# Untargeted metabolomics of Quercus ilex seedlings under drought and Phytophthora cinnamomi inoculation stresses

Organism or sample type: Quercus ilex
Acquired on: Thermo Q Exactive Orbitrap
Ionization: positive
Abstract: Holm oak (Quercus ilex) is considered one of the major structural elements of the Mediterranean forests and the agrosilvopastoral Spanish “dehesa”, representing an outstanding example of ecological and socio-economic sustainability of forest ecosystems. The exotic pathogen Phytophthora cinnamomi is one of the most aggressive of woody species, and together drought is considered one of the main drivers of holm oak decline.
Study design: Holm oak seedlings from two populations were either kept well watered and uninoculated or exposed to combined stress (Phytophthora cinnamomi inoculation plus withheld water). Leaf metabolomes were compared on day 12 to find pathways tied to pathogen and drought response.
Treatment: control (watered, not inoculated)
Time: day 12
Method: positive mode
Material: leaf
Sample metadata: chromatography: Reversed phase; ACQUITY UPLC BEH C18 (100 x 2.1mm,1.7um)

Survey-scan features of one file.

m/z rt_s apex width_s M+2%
167.0700 200 1.1e6 10 -
178.1335 200 1.1e6 4 -
144.0806 201 4.4e6 3 -
889.1937 201 1.2e6 5 17
374.1439 201 2.9e6 3 -
413.1411 201 1.7e6 4 -
251.0887 202 7.8e6 4 -
333.1152 202 6.0e6 4 10
328.1597 202 2.7e6 3 -
405.0997 202 2.1e6 4 -
211.0961 202 2.0e6 4 -
229.1067 202 1.9e6 3 -
127.1115 202 1.8e6 4 -
257.0628 202 1.6e6 4 -
224.0914 202 1.4e6 4 -
420.1495 202 1.3e6 4 -
113.0595 202 1.2e6 11 -
367.1494 202 1.2e6 4 -
356.1910 202 1.2e6 4 -
385.1119 202 1.1e6 5 -
425.1048 202 1.1e6 4 -
209.0809 202 1.1e6 5 -
185.1143 202 1.1e6 4 -
87.0803 203 4.2e6 42 -
137.0595 203 3.1e6 5 -
305.0652 203 1.6e6 6 -
243.0861 204 8.9e6 4 -
311.1598 204 6.1e6 6 -
265.0679 204 3.3e6 4 -
391.1018 204 1.4e6 4 -
213.1119 204 1.2e6 4 -
307.1682 205 5.1e6 3 -
539.1864 205 2.4e6 5 -
212.0550 205 1.9e6 4 -
230.1383 205 1.7e6 4 -
377.1413 206 4.4e6 4 -
209.1533 206 2.5e6 4 -
373.1826 206 2.3e6 4 -
429.2089 206 1.8e6 4 -
722.1729 206 1.5e6 6 -
368.2274 206 1.3e6 4 -
437.1071 206 1.1e6 9 -
495.1677 206 9.8e6 4 5
116.9857 206 7.3e6 57 -
149.0119 206 3.7e6 30 -
391.1205 206 1.9e6 5 -
473.1858 206 1.6e6 4 -
136.0731 207 3.6e6 4 -
427.1205 207 2.0e6 4 -
421.1123 207 1.4e6 3 -
146.0598 207 1.3e6 4 -
593.1281 208 3.5e6 4 -
211.0573 208 3.2e6 3 -
140.0703 208 1.3e6 6 -
435.1830 208 1.1e6 4 -
867.2117 209 7.8e6 4 16
324.1050 209 6.8e6 7 -
281.0990 209 4.6e6 3 -
347.1808 209 3.5e6 3 -
140.0417 209 2.4e6 3 -
604.2013 209 1.7e6 2 -
115.0751 209 1.7e6 5 -
402.1541 209 1.5e6 6 -
395.1331 209 1.3e6 3 -
200.0914 209 1.1e6 4 -
307.1679 210 4.0e6 3 -
121.0645 210 2.5e6 7 -
102.0911 210 1.9e6 3 -
548.2121 210 1.7e6 4 -
408.0497 210 1.1e6 5 -
165.0543 211 1.0e7 5 -
674.2222 211 7.2e6 4 10
258.1696 211 5.8e6 4 -
273.0755 211 5.2e6 4 -
72.7703 211 3.4e6 5 -
455.0983 211 2.5e6 4 -
347.1306 211 2.5e6 4 -
235.0935 211 2.2e6 4 -
435.1468 211 1.7e6 3 -
634.0754 211 1.7e6 4 -
429.1171 211 1.4e6 2 -
336.1432 211 1.4e6 4 -
603.1462 211 1.3e6 3 -
468.1474 211 1.3e6 3 -
135.0438 211 1.3e6 6 -
194.1173 211 1.1e6 15 -
153.0543 211 6.1e6 5 -
317.1016 211 5.3e6 4 -
391.1568 211 4.8e6 5 -
503.1908 211 2.2e6 3 -
581.1653 211 2.1e6 3 -
354.1174 211 2.1e6 4 -
391.0105 211 1.7e6 5 -
207.0648 211 1.7e6 4 -
151.0387 211 1.6e6 7 -
427.1014 211 1.2e6 3 -
320.1134 211 1.1e6 4 -
156.1016 212 3.2e6 3 -
629.1855 212 2.2e6 3 -
119.0489 212 2.2e6 6 -
391.1206 212 1.7e6 5 -
228.0861 212 1.4e6 3 -
212.1277 212 1.1e6 3 -
388.2321 212 1.1e6 6 -
227.1249 213 5.3e6 3 -
361.0886 213 3.6e6 4 -
384.1645 213 3.5e6 3 20
346.1853 213 2.6e6 3 -
187.1325 213 2.1e6 3 -
169.1220 213 1.8e6 5 -
141.9584 213 1.8e6 215 -
318.1542 214 7.0e6 3 -
179.0699 214 4.7e6 4 -
323.1095 214 4.2e6 3 -
460.2017 214 2.6e6 3 -
443.1751 214 2.1e6 3 -
285.0940 214 1.7e6 3 -
453.1384 214 1.3e6 3 -
488.2330 214 1.2e6 3 -
467.1181 214 1.1e6 2 -
375.1641 214 1.1e6 3 -
211.0570 214 1.1e6 4 -
137.0707 214 1.1e6 4 -
331.1018 215 5.2e6 4 -
137.0595 215 4.0e6 7 -
132.9580 215 2.2e6 79 -
261.1304 215 1.7e6 6 -
303.1219 215 1.5e6 3 -
239.1484 215 1.1e6 5 -
691.1647 215 1.1e6 4 -
470.2013 215 1.0e6 4 -
317.1015 215 4.5e6 4 -
415.1204 215 3.9e6 4 -
129.0544 215 3.2e6 16 -
173.9845 215 1.4e6 123 -
154.0859 215 1.4e6 4 -
172.9768 215 1.1e6 73 -
175.1186 216 7.2e6 4 -
395.1442 216 5.2e6 4 -
507.1676 216 4.7e6 3 -
311.1596 216 1.9e6 3 -
321.0998 216 1.6e6 4 -
227.0911 217 6.5e6 3 -
361.1099 217 4.3e6 5 5
163.0751 217 3.3e6 4 -
131.0489 217 1.8e6 4 -
356.1545 217 1.5e6 4 -
391.1381 217 1.1e6 4 -
411.1254 217 1.1e6 4 -
374.1439 218 5.1e6 4 -
213.0754 218 2.2e6 4 -
548.1754 218 2.1e6 3 -
347.1308 218 1.6e6 4 -
302.1230 218 1.3e6 4 -
133.0646 219 1.9e6 5 -
339.1546 219 1.8e6 5 -
395.1307 219 1.6e6 4 -
361.1363 219 1.2e6 3 -
390.1746 219 1.2e6 4 -
581.1646 220 5.6e6 4 -
435.1466 220 4.7e6 4 -
325.1252 220 3.2e6 3 -
285.1329 220 1.4e6 3 -
193.0857 220 1.4e6 5 -
389.1775 220 1.3e6 4 -
427.1568 220 1.8e6 3 -
213.1119 220 1.6e6 4 -
357.2855 221 4.0e6 3 -
442.1491 221 2.7e6 3 -
189.0518 221 1.1e6 3 -
167.0701 222 6.3e6 4 -
383.1307 222 1.5e6 3 -
207.0624 222 1.5e6 3 -
427.1933 222 1.2e6 3 -
435.0916 222 1.2e6 5 -
227.1249 223 1.9e6 4 -
302.1231 223 1.7e6 3 -
389.1413 223 1.5e6 3 -
315.0706 224 3.5e6 6 -
115.0752 224 2.4e6 4 -
427.0842 224 2.0e6 3 -
209.1144 224 1.5e6 3 -
155.0677 224 1.5e6 4 -
153.0179 224 1.2e6 7 -
169.0493 225 6.1e6 4 -
595.1439 225 5.0e6 4 -
165.0908 225 3.4e6 3 -
305.0652 225 2.9e6 6 -
441.1361 225 2.8e6 6 -
101.0595 225 1.7e6 5 -
185.1173 225 1.4e6 4 -
367.1359 225 1.3e6 3 -
207.1014 225 1.2e6 3 -
247.1074 225 1.1e6 3 -
342.1755 225 7.1e6 3 -
391.1569 225 5.5e6 8 -
281.1481 225 4.2e6 6 -
259.1650 225 3.9e6 3 -
370.2067 225 2.5e6 3 -
375.1069 225 2.2e6 6 -
117.0908 225 1.6e6 3 -
311.0522 225 1.5e6 3 -
261.1442 225 1.2e6 3 -
163.0962 225 1.1e6 3 -
227.0911 226 7.0e6 3 4
385.1123 226 6.9e6 3 -
107.0489 226 6.8e6 4 -
243.1700 226 2.8e6 7 -
188.0928 226 1.8e6 3 -
265.1519 226 1.7e6 6 -
448.1807 226 1.2e6 2 -
221.0781 227 7.3e6 3 -
199.0963 227 5.6e6 3 -
346.1491 227 2.9e6 4 -
244.1540 227 2.2e6 3 -
883.2068 227 2.1e6 7 13
351.1046 227 2.1e6 4 -
507.1678 227 1.6e6 3 -
317.1016 227 1.2e6 9 -
271.1172 227 1.1e6 3 -
674.2225 227 1.1e6 4 -
304.1388 228 9.2e6 6 -
162.0547 228 5.0e6 3 -
326.1206 228 3.7e6 5 -
154.0860 228 3.6e6 4 -
294.1785 228 3.2e6 3 -
272.1965 228 2.9e6 3 -
429.2089 228 2.3e6 4 -
262.2010 228 1.9e6 5 -
144.0439 228 1.5e6 3 -
212.0314 228 1.5e6 3 -
176.0705 228 1.3e6 3 -
578.1400 228 1.2e6 4 -
424.2535 228 1.0e6 4 -
137.0595 229 3.3e6 6 -
123.0438 229 2.4e6 5 -
593.1283 229 1.8e6 4 -
601.1308 229 1.7e6 3 -
303.1224 229 1.1e6 5 -
507.1103 229 1.0e7 3 -
457.1910 229 5.8e6 3 -
485.1283 229 3.7e6 3 -
502.1549 229 3.1e6 3 -
315.0706 229 2.2e6 5 -
421.1124 229 1.6e6 3 -
153.0179 229 1.2e6 4 -
165.0544 230 4.9e6 4 -
443.1518 230 4.5e6 4 -
349.0891 230 3.6e6 3 -
344.1336 230 3.0e6 3 -
217.0969 230 1.8e6 3 -
521.1623 230 1.4e6 5 -
265.1408 230 1.3e6 6 -
205.1221 231 9.4e6 3 -
267.1563 231 6.0e6 4 -
153.0908 231 4.2e6 4 -
223.1325 231 4.0e6 4 -
147.0438 231 3.5e6 5 -
129.0544 231 2.8e6 10 -
173.1322 231 2.3e6 4 -
263.1250 231 2.1e6 3 -
213.1119 231 2.0e6 3 -
114.0912 231 2.0e6 4 -
179.0336 231 1.6e6 4 -
489.1933 231 1.3e6 5 -
463.1566 231 1.3e6 3 -
147.1166 231 1.1e6 6 -
161.1322 231 1.1e6 4 -
116.9857 232 9.5e6 23 -
229.1407 232 2.3e6 3 -
179.0700 232 1.5e6 7 -
379.1019 232 1.1e6 4 -
303.1411 232 1.1e6 3 -
199.0574 233 6.1e6 3 -
509.1835 233 3.3e6 3 -
167.0701 233 2.9e6 5 -
229.1068 233 2.1e6 3 -
251.0886 233 2.0e6 3 -
211.0963 233 1.8e6 3 -
131.0701 233 1.3e6 3 -
441.0998 233 1.2e6 3 -
261.0867 234 2.6e6 4 -
309.0577 234 2.3e6 4 -
151.1115 234 2.2e6 9 -
155.0336 234 1.6e6 4 -
438.1024 234 1.4e6 3 -
271.1170 234 1.3e6 3 -
188.0703 234 1.2e6 4 -
156.0806 234 1.1e6 3 -
427.1205 234 1.1e6 3 -
867.2120 234 8.0e6 7 16
222.0759 234 7.2e6 4 -
211.1302 234 6.5e6 3 -
406.1104 234 6.0e6 4 -
107.0854 234 5.4e6 4 -
171.1377 234 2.8e6 5 -
491.1729 234 2.1e6 3 -
305.0653 234 1.7e6 4 -
133.1010 234 1.3e6 13 -
411.1257 234 1.3e6 4 -
136.1200 234 1.1e6 4 -
367.1682 234 1.1e6 3 -
227.1250 235 4.8e6 3 -
373.1828 235 4.0e6 7 -
371.1672 235 3.2e6 4 -
209.0807 235 3.0e6 4 -
317.1016 235 2.8e6 5 -
187.1326 235 2.5e6 3 -
493.1671 235 2.2e6 3 -
185.1172 235 1.2e6 8 -
156.1017 236 3.0e6 3 -
505.2249 236 1.8e6 3 -
396.2588 236 1.0e6 4 -
441.1361 237 7.3e6 4 -
179.0336 237 2.1e6 3 -
435.1465 237 1.8e6 3 -
315.0707 238 8.4e6 4 -
429.2090 238 4.7e6 5 -
209.1145 238 3.4e6 3 -
153.0179 238 3.4e6 5 -
260.1854 238 3.3e6 3 -
288.2166 238 2.9e6 3 -
171.0285 238 1.7e6 4 -
227.1638 238 1.4e6 4 -
449.1623 239 9.3e6 4 -
388.1596 239 6.9e6 4 -
425.1412 239 2.1e6 3 -
385.1101 239 1.6e6 5 -
389.1776 239 1.1e6 4 -
123.0802 239 1.1e6 4 -
467.1881 239 5.6e6 3 -
131.0701 239 5.2e6 3 -
477.0997 239 4.9e6 4 -
281.1468 239 2.5e6 3 -
259.1649 239 2.3e6 3 -
177.0755 239 2.0e6 3 -
521.1833 239 2.0e6 5 -
472.1443 239 1.9e6 4 -
462.2327 239 1.8e6 3 -
194.1021 239 1.7e6 3 -
247.1325 239 1.4e6 3 -
225.0866 239 1.2e6 3 -
731.1598 240 6.8e6 4 -
503.2091 240 2.0e6 4 -
404.1334 240 1.1e6 4 -
427.1571 240 1.1e6 5 -
441.0810 241 5.0e6 4 -
403.1569 241 2.7e6 4 -
405.1727 241 2.7e6 4 -
163.0751 241 1.7e6 7 -
295.1264 241 1.1e6 2 -
131.0490 241 1.1e6 7 -
349.0890 242 6.0e6 3 -
439.1218 242 5.7e6 7 -
347.1332 242 3.9e6 3 -
581.1648 242 3.9e6 2 -
421.1123 242 3.1e6 4 -
451.1227 242 3.0e6 3 -
438.1024 242 3.0e6 3 -
305.1567 242 2.5e6 5 -
109.1010 242 2.3e6 12 -
91.0388 242 2.1e6 462 -
461.1047 242 2.0e6 3 -
427.1941 242 1.8e6 6 -
171.1377 242 1.6e6 5 -
165.0544 242 1.6e6 4 -
501.1572 242 1.3e6 3 -
95.0853 242 1.2e6 13 -
283.1748 242 1.1e6 5 -
422.2379 242 1.1e6 4 -
231.1125 243 6.0e6 4 -
259.1173 243 3.6e6 3 -
317.1016 243 2.1e6 4 -
167.0702 243 2.0e6 4 -
309.1441 243 1.3e6 3 -
474.2175 243 6.2e6 3 -
457.1910 243 5.4e6 3 -
261.0867 243 4.2e6 4 -
147.0438 243 3.1e6 7 -
164.9842 243 2.8e6 167 -
439.1804 243 2.7e6 3 -
188.0703 243 2.1e6 4 -
321.1176 243 1.3e6 3 -
502.2487 243 1.3e6 2 -
310.1469 243 1.2e6 3 -
248.0725 243 1.1e6 2 -
309.0965 243 1.1e6 3 -
351.1546 244 7.4e6 3 -
371.1671 244 3.7e6 5 -
227.1248 244 1.6e6 3 -
169.1220 244 1.6e6 5 -
366.2118 244 1.4e6 4 -
405.1363 244 1.2e6 3 -
187.1326 244 1.1e6 4 -
204.1592 245 8.0e6 3 -
151.1115 245 6.4e6 3 -
209.1145 245 6.2e6 4 -
193.0858 245 4.4e6 3 -
391.1569 245 3.8e6 4 -
403.1017 245 3.8e6 3 -
